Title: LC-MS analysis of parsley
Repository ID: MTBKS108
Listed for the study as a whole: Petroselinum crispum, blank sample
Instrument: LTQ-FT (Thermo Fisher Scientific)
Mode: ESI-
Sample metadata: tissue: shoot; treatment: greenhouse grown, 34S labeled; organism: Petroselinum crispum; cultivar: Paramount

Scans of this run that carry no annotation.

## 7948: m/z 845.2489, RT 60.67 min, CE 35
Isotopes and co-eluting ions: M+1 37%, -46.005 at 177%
strong (>30%): 301.1293 545.2828 619.2229 757.3383 780.7629 798.4399 808.5157 813.1929
medium (5-30%): 417.7808 495.9169 511.6569 514.2527 515.2714 560.3973 563.4017 651.0614 668.7788 669.6225 709.0641 758.5362 781.6744 785.4921 791.4051 799.0961 801.1713 802.4515 803.0566 827.2006

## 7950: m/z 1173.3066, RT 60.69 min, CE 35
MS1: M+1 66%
strong (>30%): 1129.3252
medium (5-30%): 761.0897 1087.3289 1128.6938
weak (<5%): 717.2263 821.0607 1091.1389

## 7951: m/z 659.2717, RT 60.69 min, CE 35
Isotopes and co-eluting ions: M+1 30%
strong (>30%): 536.1534 627.3115
medium (5-30%): 355.1729 504.2437 524.2812 641.1585
weak (<5%): 291.2296 523.1191 585.0749 615.5659

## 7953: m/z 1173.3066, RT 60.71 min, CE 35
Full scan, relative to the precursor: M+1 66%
strong (>30%): 1131.0089
medium (5-30%): 562.9544 762.9587 1091.4086
weak (<5%): 585.3832 718.3423 761.3622 886.2504 914.5792 1129.2256 1143.2522

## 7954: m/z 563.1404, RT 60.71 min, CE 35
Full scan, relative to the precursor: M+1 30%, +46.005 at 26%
strong (>30%): 269.0413
medium (5-30%): 431.1750 443.1475
weak (<5%): 311.0707

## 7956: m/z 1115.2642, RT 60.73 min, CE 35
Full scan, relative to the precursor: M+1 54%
strong (>30%): 1027.1061
medium (5-30%): 1029.0627 1071.0513
weak (<5%): 863.0012 985.1550 1070.2703

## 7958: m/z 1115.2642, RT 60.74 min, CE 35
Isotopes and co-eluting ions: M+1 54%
strong (>30%): 1029.0991
medium (5-30%): 1072.9442
weak (<5%): 1011.1768 1027.0156 1030.3760 1031.0220 1099.0625

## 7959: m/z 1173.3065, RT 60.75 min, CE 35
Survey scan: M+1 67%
strong (>30%): 1129.1250
medium (5-30%): 717.3851 760.9604
weak (<5%): 469.2971 985.3030 1010.1165 1137.1616

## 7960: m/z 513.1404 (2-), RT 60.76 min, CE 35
strong (>30%): 163.0189 291.0680 349.1448 367.1488
medium (5-30%): 211.1743 469.1585 491.0719 659.2615 771.1351 863.1393 881.2033
weak (<5%): 145.0057 187.1766 219.1671 306.9405 325.1950 329.1179 431.0399 440.1045 467.2858 477.2224 491.8203 495.3057 864.3109 882.0886

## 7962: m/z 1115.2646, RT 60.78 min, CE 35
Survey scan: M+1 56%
strong (>30%): 1027.0569
medium (5-30%): 1070.9833
weak (<5%): 1029.1260 1070.2869

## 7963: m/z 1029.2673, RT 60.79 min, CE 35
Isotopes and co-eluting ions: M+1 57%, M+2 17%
strong (>30%): 985.0935
weak (<5%): 821.2054

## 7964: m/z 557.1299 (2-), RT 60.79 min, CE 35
strong (>30%): 513.0992
medium (5-30%): 535.0027
weak (<5%): 349.1939 471.1924

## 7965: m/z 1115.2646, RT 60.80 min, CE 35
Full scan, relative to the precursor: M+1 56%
strong (>30%): 1029.0217 1072.9059
medium (5-30%): 1029.6296
weak (<5%): 661.1245 705.3072 981.2662 1031.0623

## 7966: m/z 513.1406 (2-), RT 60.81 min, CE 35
strong (>30%): 163.0828 291.1903 349.2133 367.1343
medium (5-30%): 187.0181 211.1717 307.2025 469.2221 491.1017 495.5656 659.2504 771.1678 863.2559 881.1638
weak (<5%): 145.0369 338.2294 409.2659 431.1266 466.1132 467.2014 491.7953 493.2056 494.2933 882.2773

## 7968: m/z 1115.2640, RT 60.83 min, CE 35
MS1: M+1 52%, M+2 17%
strong (>30%): 1028.1108 1071.9443
medium (5-30%): 1027.1357 1030.1239
weak (<5%): 986.0981 1028.9167

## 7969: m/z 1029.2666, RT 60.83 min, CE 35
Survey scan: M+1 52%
strong (>30%): 985.1382
weak (<5%): 821.0824

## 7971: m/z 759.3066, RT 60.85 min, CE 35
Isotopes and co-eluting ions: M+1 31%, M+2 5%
strong (>30%): 715.3608
weak (<5%): 587.2612

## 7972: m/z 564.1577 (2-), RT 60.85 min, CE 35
strong (>30%): 269.0401
medium (5-30%): 270.1455 291.1657 367.2047 431.1528 469.2607 491.2208 492.1279 533.2938 761.0591
weak (<5%): 311.0679 432.2479 443.1329 488.2587 513.5321 519.3422 520.3462 532.1501 659.2387 717.2582 965.3733 983.2178

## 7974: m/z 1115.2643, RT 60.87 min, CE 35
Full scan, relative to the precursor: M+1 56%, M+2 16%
strong (>30%): 1028.2773 1072.0254
medium (5-30%): 986.3502 1027.3401 1071.2950
weak (<5%): 825.0045 1029.6492

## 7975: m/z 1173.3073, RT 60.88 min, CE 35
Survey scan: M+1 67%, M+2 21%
strong (>30%): 1130.2932
medium (5-30%): 717.5288 762.1381 1129.6365 1155.6505
weak (<5%): 469.1884 659.0922 660.1105 677.9179 718.4798 1029.7628 1053.6592 1080.2036 1088.4158 1096.4097 1112.3372 1142.3323 1143.8057 1156.4269

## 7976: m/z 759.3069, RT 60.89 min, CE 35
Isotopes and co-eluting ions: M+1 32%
strong (>30%): 715.4024

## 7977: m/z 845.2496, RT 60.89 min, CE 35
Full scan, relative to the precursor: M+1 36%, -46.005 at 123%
strong (>30%): 515.2233 587.1883 599.3255 669.4765 780.7886 785.5547 827.2663
medium (5-30%): 284.2170 418.3083 436.2988 483.2516 545.2985 575.3333 609.5648 620.0938 639.3270 662.6550 700.1404 728.9221 749.6234 757.4611 773.0977 783.0475 801.4527 807.0233 810.5533 812.9822 824.3401

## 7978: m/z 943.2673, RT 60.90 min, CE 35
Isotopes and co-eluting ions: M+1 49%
strong (>30%): 779.1675
medium (5-30%): 291.0770 325.1690 453.3277 471.0773 617.0690 635.2903 899.0466 924.9062
weak (<5%): 283.0481 307.0069 309.1271 411.4681 563.4723 567.5648 573.3600 587.2987 659.1133 673.2486 797.2070 855.3781 882.7876

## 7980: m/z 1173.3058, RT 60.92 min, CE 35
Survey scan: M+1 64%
strong (>30%): 1130.0883
medium (5-30%): 469.3132 717.2030 718.1521 966.4612 1155.9542
weak (<5%): 761.2931 762.1863 968.7794 1085.9126 1088.2737 1112.1108 1130.6904

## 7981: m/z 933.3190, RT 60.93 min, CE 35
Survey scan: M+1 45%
strong (>30%): 415.1529 757.3018
medium (5-30%): 265.1276 295.1531 355.1225 383.0972 397.1002 400.2787 417.2077 427.0276 433.1642 499.1662 739.2043 799.1721 889.1684
weak (<5%): 297.3002 299.1216 315.1971 323.0645 342.8734 485.2410 497.0490 515.2917 565.2536 771.4702 915.2726

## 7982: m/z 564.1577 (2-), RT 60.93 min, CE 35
strong (>30%): 269.0761
medium (5-30%): 270.0680 291.1004 367.1995 431.1478 469.2315 491.3011 533.3459 717.1262 761.1572 983.1169
weak (<5%): 311.1823 325.2455 413.3229 432.1257 443.1600 488.1727 492.3945 517.2481 532.5009 659.2316 965.2798

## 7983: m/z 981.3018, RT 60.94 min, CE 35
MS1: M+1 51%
strong (>30%): 509.3929 545.8669 599.2470 623.4751 655.5184 675.1628 801.2216 845.6741 861.0956 933.0127 937.1992 944.6836 963.2709
medium (5-30%): 587.3014 862.4243 949.1957 953.3043 961.3601

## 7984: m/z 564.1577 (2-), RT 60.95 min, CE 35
strong (>30%): 269.0463 270.0206 291.1297 367.0320 469.2087 491.3201 492.4000 533.4250 761.0236
medium (5-30%): 187.1509 271.2242 292.1053 325.2110 389.2383 431.1205 432.1661 470.2382 513.0543 532.3332 534.2115 658.9650 717.2254 718.1445 762.1100 921.1016 965.1963 983.1812 984.3672

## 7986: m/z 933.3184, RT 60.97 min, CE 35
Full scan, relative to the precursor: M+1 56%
strong (>30%): 415.1423 757.2897
medium (5-30%): 295.0348 355.1837 383.1936 397.1873 417.2297 499.2233 799.1271 889.3234
weak (<5%): 265.1622 313.1896 315.1011 337.0003 389.3786 400.2714 426.9598 456.9487 485.1806 515.2750 587.3192 713.0198 739.4395 771.1682 865.1973 873.4755

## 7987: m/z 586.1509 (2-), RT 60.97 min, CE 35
strong (>30%): 564.1783
weak (<5%): 253.1082 541.3698 567.2367

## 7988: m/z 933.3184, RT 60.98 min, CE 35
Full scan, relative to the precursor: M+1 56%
strong (>30%): 758.3267
medium (5-30%): 295.1975 355.1161 356.1443 397.1594 398.1837 415.2287 416.2892 417.1210 418.4210 500.2105 739.6972 740.3794 757.3594 799.1710 800.1979 890.1447
weak (<5%): 289.3051 385.6559 485.2826 498.1104 521.1969 565.6878 656.1142 772.3713 896.1573

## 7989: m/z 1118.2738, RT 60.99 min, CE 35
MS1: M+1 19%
strong (>30%): 1030.0989 1074.2299
medium (5-30%): 523.7685 563.2990 586.9879 704.6368 714.6914 756.4562 844.5065 851.0106 955.9663 984.4565 1029.4154 1042.3557 1064.4812 1071.8887 1073.1121 1082.1792 1100.2939
weak (<5%): 771.2250 798.0658 942.5369 1055.6658 1101.6816

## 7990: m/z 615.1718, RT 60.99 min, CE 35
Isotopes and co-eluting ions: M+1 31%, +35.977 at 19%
strong (>30%): 427.1449 469.1566 471.1274 513.1802 553.2086 597.3371
medium (5-30%): 281.1504 307.1590 309.3323 313.2113 325.1646 349.0538 389.0685 425.1353 451.2701 507.3591 509.2767 525.1841 535.3909 543.1253 564.4044 569.0918 571.3213 579.3381 584.3249 592.6978 596.4393
weak (<5%): 541.4088

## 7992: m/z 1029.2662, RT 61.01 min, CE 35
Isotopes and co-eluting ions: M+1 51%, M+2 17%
strong (>30%): 986.2788
medium (5-30%): 822.2982 985.5115
weak (<5%): 660.1405

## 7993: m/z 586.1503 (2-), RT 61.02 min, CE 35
strong (>30%): 564.2656
weak (<5%): 541.3322 542.4717

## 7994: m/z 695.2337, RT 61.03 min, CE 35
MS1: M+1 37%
strong (>30%): 563.2041
medium (5-30%): 401.2162 564.3099
weak (<5%): 370.2828 371.1647 402.3356 545.1913 630.8934 677.3696

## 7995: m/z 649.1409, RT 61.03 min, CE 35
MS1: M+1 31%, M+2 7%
strong (>30%): 606.1418
medium (5-30%): 284.2006 298.1285 299.1117 605.5069 632.2685
weak (<5%): 233.1518 254.9195 283.0343 284.9982 398.9227 414.2228 493.3802 517.6318 548.1374 551.2388 562.3713 564.3436 587.2403 588.5140 589.4994 590.5055 627.8036 631.1041 635.3263 636.3742

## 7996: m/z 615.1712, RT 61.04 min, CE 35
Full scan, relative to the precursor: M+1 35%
strong (>30%): 427.2772 469.2254 471.0820 553.2523 571.2036 597.3411
medium (5-30%): 307.1815 309.1543 313.2261 389.3333 425.3136 451.1310 473.1982 507.3923 509.3278 513.0898 525.2490 541.5217 569.3391 592.4399 593.1935
weak (<5%): 322.3694 325.1980 480.4072 495.2828 520.8552 535.3478 579.1864

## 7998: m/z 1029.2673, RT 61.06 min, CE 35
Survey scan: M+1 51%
strong (>30%): 985.2760 986.0868
weak (<5%): 821.1298 822.2013 931.2896

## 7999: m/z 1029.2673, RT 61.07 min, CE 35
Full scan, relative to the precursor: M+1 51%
strong (>30%): 987.1453
weak (<5%): 586.9937 619.0398 660.8973 705.1729 791.3755 943.2677 969.7078 985.4674 986.5393 1012.8997

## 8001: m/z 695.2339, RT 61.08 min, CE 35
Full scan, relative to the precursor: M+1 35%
strong (>30%): 563.2316
medium (5-30%): 401.2816 564.3365 677.3083
weak (<5%): 370.1123 371.2274 402.2567 545.3387 631.0634 651.0544

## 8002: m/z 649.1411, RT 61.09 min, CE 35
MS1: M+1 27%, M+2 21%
strong (>30%): 606.2173
medium (5-30%): 283.0211 284.0632 298.1425 299.0898 341.0709 631.4348 632.3930
weak (<5%): 256.0275 268.9994 270.9747 285.1580 297.1372 313.3548 325.2874 345.2032 350.8804 383.0067 400.2043 427.4471 443.5269 470.3729 568.1436 573.0799 587.2781 592.1293 603.6860 628.0451

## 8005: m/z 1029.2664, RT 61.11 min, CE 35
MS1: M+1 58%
strong (>30%): 987.0089
weak (<5%): 822.0128 944.7612 985.0818 987.6876

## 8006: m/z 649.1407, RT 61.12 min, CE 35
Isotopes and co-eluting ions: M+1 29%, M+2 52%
strong (>30%): 284.0797 298.0924 299.1492
medium (5-30%): 206.9630 255.0570 271.0676 283.1033 285.1148 297.0874 327.1658 341.1210 429.2152 489.2014
weak (<5%): 227.1326 243.0370 249.0066 256.0773 371.1146 443.2394 447.0121 461.0634 607.2362 619.3344 623.4483 632.3138

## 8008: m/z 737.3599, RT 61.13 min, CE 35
strong (>30%): 401.2803 587.1822 605.4157 677.3727 691.1682 693.1484 695.2191 719.0168
medium (5-30%): 268.8475 346.1859 467.3319 473.1373 524.1960 551.2125 571.6570 575.2714 650.8771 652.7674 653.8807 671.8621 675.2230 679.0692 686.3279 691.8256 707.4174 715.4742 716.3088 719.6471

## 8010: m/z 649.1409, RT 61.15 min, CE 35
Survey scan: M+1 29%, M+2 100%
strong (>30%): 605.2460
medium (5-30%): 630.0407 631.0880
weak (<5%): 586.2349 587.2490 589.3647

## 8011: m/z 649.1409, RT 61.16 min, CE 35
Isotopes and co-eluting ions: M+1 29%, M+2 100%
strong (>30%): 284.0003 298.0825 299.2034
medium (5-30%): 255.0643 271.0478 283.0711 285.1996 296.9428 327.1320 341.1995 428.9761 489.1688 623.1476
weak (<5%): 207.1087 227.0795 249.0463 256.1683 269.1813 311.1480 353.1404 443.2821 604.5344 605.7088 606.3928 607.3334 633.2469

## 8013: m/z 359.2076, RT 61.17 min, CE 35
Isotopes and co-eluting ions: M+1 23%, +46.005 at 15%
strong (>30%): 341.2135
medium (5-30%): 233.0499 245.0243 272.9387 297.3281 299.3143 313.2920 315.0301 327.2792 331.0823 343.2419
weak (<5%): 247.1319 287.2287 296.2416 317.2006 322.8086 325.2519

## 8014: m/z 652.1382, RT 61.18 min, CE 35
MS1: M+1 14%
strong (>30%): 284.0040 298.0902 299.0705 300.1900
medium (5-30%): 255.1501 256.0854 271.1631 282.9855 285.1617 286.2018 297.2073 327.1568 328.2475 429.0644 446.1464 490.2693
weak (<5%): 227.0727 228.1245 272.1987 351.1517 357.2311 371.2997 443.2307 447.3690 489.2647 592.5248 607.6072 624.2504

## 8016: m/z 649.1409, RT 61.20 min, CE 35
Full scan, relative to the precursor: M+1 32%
strong (>30%): 605.3624
medium (5-30%): 604.6502 630.2240 631.3294
weak (<5%): 563.3491 572.3697 586.1470 613.3886

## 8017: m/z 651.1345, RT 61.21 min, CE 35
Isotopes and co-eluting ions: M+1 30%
strong (>30%): 283.2100 284.0814 285.1381 298.0021 299.0782 300.2346
medium (5-30%): 207.0250 255.2377 256.0928 286.1481 341.1000 429.2339 430.2640 444.1080 489.0659 490.1701 607.2186
weak (<5%): 227.2147 228.1229 311.1879 327.0025 328.1286 358.1259 566.0507 608.3707 620.4453 624.4699 633.2396
